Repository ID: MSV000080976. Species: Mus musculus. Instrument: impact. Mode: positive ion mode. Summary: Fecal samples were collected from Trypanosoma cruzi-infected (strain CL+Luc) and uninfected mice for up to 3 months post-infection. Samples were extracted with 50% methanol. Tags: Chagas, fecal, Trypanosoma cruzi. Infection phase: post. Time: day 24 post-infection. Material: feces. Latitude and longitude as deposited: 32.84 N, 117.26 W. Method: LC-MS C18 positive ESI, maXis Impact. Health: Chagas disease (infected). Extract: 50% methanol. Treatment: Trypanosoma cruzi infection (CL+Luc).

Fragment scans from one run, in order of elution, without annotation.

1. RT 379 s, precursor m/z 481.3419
81.0746 6
95.0910 10
97.1076 5
107.0908 9
119.0886 4
121.1064 8
123.1220 5
133.1066 6
135.1212 4
139.1158 5
147.1210 7
149.0995 22
150.1046 4
159.1205 4
161.1368 5
184.0771 20
189.1327 11
201.1670 6
216.0690 4
253.1963 4
306.2824 100
307.2856 26
308.2888 5
337.2770 47
338.2784 20
357.2914 4
397.2829 4
409.1896 4
437.2621 5
450.2666 4
464.2928 4

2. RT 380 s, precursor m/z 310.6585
79.0598 6
93.0759 6
105.0742 8
107.0900 7
119.0917 10
121.1066 6
123.0489 26
131.0888 5
133.1049 7
143.0888 6
145.1063 10
147.1198 9
159.1209 12
171.1209 7
184.0104 8
185.1367 8
186.0273 12
199.1533 6
202.0212 22
204.0362 16
211.1543 5
213.1663 10
220.0322 30
222.0485 16
227.1839 7
230.0173 23
238.0423 47
239.0448 7
239.1861 6
240.0576 29
248.0261 52
254.2056 12
255.2122 5
266.0368 100
267.0402 11
284.0481 13

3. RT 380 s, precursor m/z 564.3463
95.0908 3
107.0908 3
109.1090 3
117.0977 3
119.0903 4
128.0546 3
131.0752 3
133.1062 4
135.1196 3
145.1025 4
146.0644 95
147.0685 12
147.1216 4
174.0590 70
175.0623 5
192.0696 65
193.0733 7
199.1527 4
201.1684 3
210.0451 3
227.1838 3
245.1552 7
246.1573 3
247.1717 6
273.1866 4
287.2069 5
319.2421 3
355.2670 100
356.2687 23
357.2773 8
545.3431 3
556.8246 5
557.3211 4
561.2977 4
561.3395 10
562.3478 5

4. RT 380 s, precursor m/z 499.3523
81.0752 3
95.0921 3
104.1119 4
123.0492 10
124.0436 3
126.0264 11
131.0791 2
133.1076 2
135.1167 2
137.0639 3
149.1023 3
184.0784 3
187.0407 3
193.1628 3
307.2384 2
333.2423 10
334.2451 3
375.2931 5
397.2499 2
461.2949 7
461.7903 4
462.2736 3
479.3117 4
481.3370 3
496.2880 3
497.3240 100
497.8084 14

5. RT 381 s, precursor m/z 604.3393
146.0637 5
174.0577 4
192.0692 10
214.0517 100
215.0544 10
355.2677 5
356.2687 3
357.2794 4
413.2674 35
414.2715 11
431.2794 5

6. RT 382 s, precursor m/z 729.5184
103.0799 14
117.0959 12
131.0751 100
132.0779 5
175.1364 8
189.1157 7
233.1769 2
247.1593 3
319.2286 2
335.2210 6
337.2382 5
339.2531 8

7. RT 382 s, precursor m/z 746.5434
103.0803 12
117.0955 11
131.0746 100
132.0787 6
161.1212 2
175.1365 10
189.1167 14
233.1793 3
247.1585 8
305.2008 4
363.2420 2
679.4614 10
729.4935 2

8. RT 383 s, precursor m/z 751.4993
131.0737 33
132.0775 13
679.4612 100
680.4646 35

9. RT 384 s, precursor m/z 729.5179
103.0806 15
115.0798 2
117.0960 11
131.0746 100
132.0787 9
175.1374 6
189.1165 6
247.1570 2
319.2302 7
335.2208 3
337.2411 5
339.2534 7

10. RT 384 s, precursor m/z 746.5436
103.0801 14
117.0954 10
131.0747 100
132.0781 6
175.1372 9
189.1157 13
219.1623 2
233.1791 2
247.1586 7
305.1988 4
363.2401 2
679.4628 12
729.4949 2

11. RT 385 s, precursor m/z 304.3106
91.0594 88
92.0629 9
212.2410 100
213.2448 12

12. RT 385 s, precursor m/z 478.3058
81.0756 4
93.0738 3
95.0908 5
97.1064 3
98.9894 4
104.1117 11
107.0905 2
119.0900 4
121.1051 6
123.1229 6
125.0042 5
133.1070 4
135.1209 4
147.1236 3
149.1010 9
151.0795 3
155.0164 4
163.1547 4
165.0956 3
173.0219 3
175.1519 4
184.0771 18
189.1307 5
191.1122 3
216.0667 3
221.1556 3
263.2411 2
306.2830 25
307.2838 4
337.2196 3
337.2764 100
338.2810 26
339.2804 4
411.3294 4
475.2943 6
475.7937 5

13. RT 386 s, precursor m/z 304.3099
91.0591 100
92.0619 6
212.2411 99
213.2440 13

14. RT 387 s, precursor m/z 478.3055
93.0774 7
95.0910 11
98.9901 8
104.1116 24
105.0763 5
109.1063 6
119.0914 5
121.1047 11
123.1208 14
125.0037 9
133.1053 7
135.1218 11
137.1351 5
147.1222 9
149.1005 31
151.1185 5
152.1137 5
159.1205 6
161.1349 10
165.0943 12
173.1315 5
181.0302 5
184.0778 35
189.1318 8
195.0075 7
257.1909 5
263.2398 5
306.2817 32
307.2824 12
337.2087 6
337.2771 100
338.2815 21
411.3282 9
449.2596 5
475.3142 8
476.3435 6

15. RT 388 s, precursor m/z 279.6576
81.0759 6
86.1017 23
95.0880 7
104.1118 62
105.0731 3
109.1062 3
112.9961 22
118.9246 8
124.9807 3
125.0042 28
130.0303 4
131.0066 19
135.9289 3
136.9361 24
139.0353 15
149.0169 11
154.9460 23
162.9528 14
163.0202 5
166.0660 3
167.0274 4
172.9560 15
180.9602 21
181.0310 4
184.0772 100
185.0820 5
190.9649 15
198.9711 24
199.9792 4
210.9728 15
216.9825 21
228.9824 15
240.1032 8
244.0287 3
246.9923 4
258.0453 7

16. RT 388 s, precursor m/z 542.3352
86.1016 5
104.1118 39
105.1150 3
120.0863 3
146.9857 17
166.0902 7
184.0769 9
321.2613 2
337.2086 3
337.2760 13
338.2800 3
339.2722 3
439.2237 2
473.1963 4
483.2495 100
484.2536 27
485.2542 4
502.3293 5
504.3489 4
539.3130 3

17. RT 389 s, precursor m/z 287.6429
67.0611 6
69.0737 4
81.0752 5
86.1010 16
91.0596 6
95.0927 9
104.1114 19
109.1076 4
125.0042 31
131.0046 5
135.1207 5
146.9785 5
165.0111 5
170.9192 7
178.9238 4
181.0299 8
184.0779 40
188.9296 19
195.9391 5
196.9341 25
214.9439 71
231.9543 5
232.9551 14
237.9965 29
240.0092 6
240.1036 15
240.9584 7
244.9595 6
252.9604 20
254.0097 9
256.0065 100
257.0085 9
258.0136 6
270.9706 18
273.0175 5
274.0175 28

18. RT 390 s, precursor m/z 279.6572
81.0743 4
86.1004 15
95.0904 12
98.9887 5
104.1114 62
107.0891 8
109.1050 9
112.9956 20
118.9254 14
121.1076 5
125.0049 34
131.0062 27
136.9368 26
139.0359 18
149.0169 18
154.9450 19
158.0470 4
162.9502 21
163.0194 5
166.0689 7
167.0269 5
172.9560 17
180.9613 18
181.0289 6
184.0781 100
185.0811 6
190.9678 14
192.9610 6
198.9728 33
210.9687 9
216.9846 25
228.9811 20
240.1053 6
244.0308 4
246.9903 8
258.0452 5

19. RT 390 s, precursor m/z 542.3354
86.1012 9
104.1119 62
105.1152 2
109.1070 2
120.0858 6
125.0039 3
133.1066 3
146.9857 19
147.0472 2
147.1200 2
149.1348 2
166.0902 9
177.0002 2
177.1336 3
184.0768 36
185.0797 3
213.1641 2
229.1586 2
321.2608 2
337.2058 4
337.2765 10
338.2822 3
339.2744 3
359.2548 3
439.2260 2
473.2043 5
483.2506 100
484.2536 28
485.2508 6
502.3292 5
504.3463 6
526.3226 2
540.3221 3

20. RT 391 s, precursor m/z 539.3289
86.1027 11
95.0907 6
104.1121 62
120.0865 8
121.1050 4
132.1071 5
135.1208 7
145.1064 4
146.9865 21
147.1182 5
159.1217 6
161.1384 4
166.0905 10
184.0781 17
229.1628 5
289.1598 4
321.2603 6
337.2780 18
339.2711 6
347.3034 5
395.4864 5
443.2343 4
473.2058 6
483.2499 100
484.2547 20
502.3345 9
504.3493 9
536.3154 4
537.3213 5

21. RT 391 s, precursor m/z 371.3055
81.0752 31
93.0761 30
95.0903 98
105.0758 38
107.0894 41
109.1059 76
119.0892 62
121.1058 51
133.1060 71
135.1209 56
145.1058 49
147.1207 100
148.1259 21
149.0989 19
149.1366 61
159.1221 32
161.1360 77
163.1527 42
167.1108 20
173.1371 41
175.1526 69
181.1268 31
187.1522 19
189.1655 17
195.1417 28
201.1685 36
203.1807 20
209.1558 42
215.1824 57
229.2000 32
235.1727 39
243.2146 33
261.1902 70
263.1996 17
275.2035 53
289.2197 30

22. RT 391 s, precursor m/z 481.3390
95.0897 7
104.1122 6
109.1029 6
119.0919 8
133.1043 7
147.1213 11
149.0997 23
149.1349 5
151.0782 8
161.1388 7
162.1390 5
163.1168 8
184.0772 32
189.1315 6
293.2167 8
337.2798 5
373.2857 7
397.2737 100
398.2784 28
399.2462 9
411.3311 18
417.3131 49
418.3115 8
429.3373 19
445.2597 5
463.2806 19
464.2792 7
465.3030 7
479.2837 16

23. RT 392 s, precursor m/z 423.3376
69.0772 3
85.0341 3
93.0764 3
107.0905 8
109.1063 5
119.0897 4
121.1048 4
123.0495 4
123.1216 4
133.1056 4
135.1205 5
137.0641 4
139.1177 4
145.1041 4
149.1001 100
149.1363 7
150.1053 11
151.0789 4
157.1022 4
159.1224 7
161.1376 5
163.1150 5
174.1100 4
175.1154 9
185.1358 3
187.1203 5
188.1232 5
189.1318 46
190.1358 5
191.1127 4
201.1337 6
203.1463 12
217.1668 4
229.1985 3
245.1586 5
371.2983 4

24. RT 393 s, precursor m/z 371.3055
81.0746 22
93.0744 45
95.0908 89
105.0739 55
107.0911 71
109.1055 81
119.0909 75
121.1061 81
123.0848 21
133.1058 100
135.1216 100
137.1368 20
145.1062 42
147.1212 77
149.0993 23
149.1360 63
159.1212 38
161.1355 70
163.1190 23
163.1516 52
173.1350 25
175.1526 55
181.1261 19
189.1679 27
195.1421 28
201.1684 45
207.1416 28
209.1553 26
215.1828 80
217.1979 20
229.1993 40
235.1731 48
243.2139 50
261.1861 54
275.2036 37
289.2183 20

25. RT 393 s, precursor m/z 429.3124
109.1054 15
119.0889 17
121.1064 17
131.0912 20
133.1046 20
135.1228 14
145.1059 32
147.1223 16
155.0899 37
157.1044 33
159.1231 24
169.1036 14
171.1223 15
173.1002 43
183.1214 50
185.1347 16
195.1209 13
197.1358 15
209.1363 25
210.1447 45
211.1489 20
213.1665 20
223.1507 13
255.2147 14
267.1773 16
275.2016 21
353.2516 94
354.2539 22
365.2877 13
393.2809 34
411.2918 100
411.3265 51
412.2998 24
412.3327 20
427.2474 20
429.3082 13

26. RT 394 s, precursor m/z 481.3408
84.0874 11
107.0904 11
121.1050 18
126.0230 10
131.0731 29
137.1384 13
147.1198 16
149.0993 100
151.0805 12
161.1361 13
174.1029 10
175.1152 12
184.0771 61
189.1313 47
190.1358 10
201.0991 11
203.1508 12
208.0661 10
215.1807 14
250.1130 11
259.1437 15
397.2697 27
398.2831 11
399.2473 11
411.3278 22
417.3098 19
418.3164 10
446.2840 29
446.7986 12
463.2852 53
464.2845 21
479.2822 20

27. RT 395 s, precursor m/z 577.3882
97.0688 15
109.0700 17
117.0966 3
123.0849 4
131.0747 5
135.0865 4
137.1367 4
141.0224 52
142.0235 4
145.1055 4
147.1215 7
149.1021 4
159.0325 8
161.1372 4
163.1163 6
175.1517 6
189.1695 3
201.1665 5
203.1453 9
211.1528 3
217.1623 6
238.0784 5
253.2014 9
257.1928 36
258.1965 9
271.2092 16
272.2160 4
327.2696 4
365.3237 14
366.3256 7
383.3326 100
384.3368 30
385.3412 3
401.3441 25
402.3475 8
416.1587 4

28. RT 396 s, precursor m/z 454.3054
81.0753 3
93.0740 3
95.0905 3
98.9889 7
105.0736 3
109.1064 3
121.1072 3
123.0488 3
135.1207 3
139.1146 3
147.1238 4
149.1028 6
153.0572 3
155.0148 7
159.1244 4
161.1373 4
165.0923 4
175.1143 4
175.1512 3
177.1319 2
189.1313 4
216.0643 6
239.2427 5
282.2830 20
283.2858 3
313.2243 5
313.2770 100
314.2806 20
322.3130 5
325.2030 3
369.1981 6
393.2502 3
414.3045 3
451.3068 4
452.3179 3
452.4268 5

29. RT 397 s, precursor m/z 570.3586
103.0802 6
117.0963 8
120.0499 60
131.0753 14
146.0658 6
147.1232 6
162.0591 100
163.0624 16
180.0704 51
184.0804 9
202.1641 5
230.1178 7
231.1782 5
238.0805 6
242.2871 8
245.1562 5
247.2131 5
259.1441 6
315.2481 11
355.2640 42
356.2610 7
485.2950 5
503.3129 7
534.3402 29
534.8447 12
535.3406 5
570.3513 99

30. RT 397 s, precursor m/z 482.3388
117.0974 2
131.0733 4
149.1005 5
189.1332 4
201.0998 2
308.2981 100
309.3003 26
446.2881 5
446.7917 4

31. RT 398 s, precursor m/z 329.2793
67.0609 19
79.0603 24
81.0749 93
83.0900 12
91.0587 17
93.0745 55
95.0906 99
97.0695 12
105.0750 31
107.0905 52
109.1058 100
111.0854 12
119.0916 24
121.1058 78
123.1224 43
125.0997 15
131.0903 24
133.1052 51
135.1218 56
137.1376 16
139.1147 16
145.1058 21
147.1210 28
149.1368 32
155.1100 24
159.1219 11
161.1364 31
163.1521 19
173.1239 23
175.1539 14
177.1302 10
187.1511 13
243.2141 15
261.2240 43
262.2306 11
279.2347 31

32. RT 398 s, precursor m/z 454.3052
95.0901 65
107.0911 44
109.1075 34
119.0900 33
121.1058 30
123.1212 33
125.1005 39
133.1066 42
135.1221 69
139.1154 21
143.1113 57
145.1053 31
147.1207 48
149.1367 33
159.1201 35
161.1357 46
163.1521 36
173.1358 49
175.1531 45
177.1676 18
185.1368 73
187.1534 46
189.1675 27
191.1470 23
201.1689 43
203.1842 24
215.1821 21
219.1765 30
245.1934 22
263.2033 25
295.2448 23
313.2769 100
314.2783 20
421.3475 21
437.3419 51
438.3454 19

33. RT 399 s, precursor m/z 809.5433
131.0741 65
132.0785 18
737.5022 100
738.5022 30

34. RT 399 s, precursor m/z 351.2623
95.0897 2
111.0498 2
123.0486 100
124.0515 6
137.0635 6
149.0631 4
163.0786 4
305.2521 6
333.2457 15

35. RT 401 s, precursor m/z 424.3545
81.0761 10
85.0339 100
93.0754 6
95.0899 10
97.0718 6
97.1037 7
105.0747 9
107.0898 6
109.1062 14
119.0890 8
121.1040 11
122.0306 10
123.0865 6
133.1056 15
135.1221 9
144.1064 20
145.1050 7
147.1210 10
149.0995 44
151.0790 30
159.1191 11
161.1378 10
165.0948 8
175.1521 9
184.0776 9
189.1325 16
189.1706 8
191.1104 12
211.1501 6
247.0977 9
335.1928 18
353.1776 6

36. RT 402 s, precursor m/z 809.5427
103.0799 15
131.0738 38
335.1952 14
459.2513 51
496.3449 16
518.3223 80
737.5025 100
738.5140 49
807.5180 17

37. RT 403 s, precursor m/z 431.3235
81.0746 11
106.0548 63
107.0906 18
109.1048 16
116.0383 32
119.0890 10
121.1067 22
123.0482 10
123.1212 12
133.1048 13
135.0853 9
135.1211 10
137.1358 12
145.0651 100
147.1210 25
149.1010 70
149.1359 14
159.1224 15
161.1391 17
163.0783 30
175.1141 11
189.1329 18
199.1552 11
203.1490 10
233.2311 19
251.2410 26
255.2150 13
280.2664 50
281.2675 11
308.1515 13
326.2698 11
351.1659 10
379.3000 10
395.2959 15
397.3105 21
413.3062 14

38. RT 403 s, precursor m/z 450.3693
69.0752 19
81.0759 33
85.0339 90
95.0916 73
105.0734 36
107.0911 47
109.1062 90
119.0894 19
121.1042 30
123.0503 42
123.1222 64
128.0389 17
133.1049 35
135.0820 20
135.1211 24
137.1362 75
138.1391 15
144.1066 75
145.1052 18
147.1208 33
149.0995 100
149.1361 15
159.1247 33
175.1175 41
175.1510 16
187.1551 15
189.1370 76
190.1341 19
203.1443 18
204.1878 19
255.2070 15
279.1609 16
313.2794 21
397.3175 20
448.3438 38

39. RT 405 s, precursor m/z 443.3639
93.0736 3
95.0901 4
107.0908 4
109.1059 6
121.1049 4
123.1217 3
133.1045 6
135.1207 8
145.1058 7
147.1213 2
149.1007 100
149.1375 4
150.1034 16
151.0793 16
153.1321 3
157.1048 3
161.1368 4
163.1129 3
163.1559 3
165.0932 6
173.1377 4
174.1080 3
175.1164 14
187.1143 3
189.1312 67
190.1336 11
191.1105 10
201.1335 4
203.1480 15
203.1856 3
204.1501 4
215.1455 3
229.1638 2
338.3470 5
425.3431 10
426.3472 3

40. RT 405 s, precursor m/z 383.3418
81.0753 35
91.0599 16
93.0746 14
95.0904 24
105.0749 38
107.0906 38
109.1049 38
117.0744 22
119.0905 28
121.1058 41
131.0897 44
133.1056 59
135.1211 30
137.1367 15
143.0908 27
145.1055 84
147.1210 78
149.1365 33
157.1058 99
159.1214 100
161.1367 44
163.1533 18
171.1219 20
173.1374 41
175.1524 18
185.1357 25
187.1515 21
189.1701 15
199.1518 31
201.1673 21
211.1508 17
213.1674 33
227.1824 14
253.1985 17
281.2299 29
365.3236 62
